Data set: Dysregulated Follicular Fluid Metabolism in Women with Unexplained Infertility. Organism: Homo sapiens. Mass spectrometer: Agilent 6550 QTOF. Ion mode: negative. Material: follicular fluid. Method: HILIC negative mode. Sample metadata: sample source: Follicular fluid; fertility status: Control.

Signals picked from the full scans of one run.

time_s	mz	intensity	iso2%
27	176.9344	1.2e3	-
30	312.8799	1.2e3	-
36	170.8926	1.3e3	-
42	158.9771	3.9e4	14
42	174.9547	2.4e4	-
42	114.9877	7.9e3	-
42	242.9417	7.9e3	-
42	130.9653	2.9e3	-
42	161.9480	1.3e3	-
45	226.9647	2.6e4	-
45	173.1030	1.5e4	-
45	378.9157	1.1e4	-
45	241.0904	7.1e3	-
45	310.9281	6.5e3	-
45	923.8168	3.6e3	-
45	821.8381	3.0e3	-
45	815.8509	2.8e3	-
45	789.8445	2.6e3	-
45	755.8557	2.4e3	-
45	753.8489	1.9e3	-
45	986.3225	1.9e3	-
45	992.3038	1.6e3	-
50	588.8971	2.2e5	3
50	520.9097	2.1e5	3
50	656.8844	1.2e5	4
50	724.8716	8.9e4	4
50	792.8588	7.4e4	4
50	860.8455	6.5e4	-
50	928.8331	5.6e4	-
50	996.8202	4.9e4	-
50	962.8254	2.9e4	-
50	894.8382	2.8e4	-
50	826.8510	2.5e4	-
50	758.8639	2.1e4	-
50	604.8690	1.5e4	-
50	690.8761	1.3e4	-
50	672.8564	1.1e4	-
50	997.3225	9.7e3	-
50	902.8263	9.5e3	-
50	929.3336	9.5e3	-
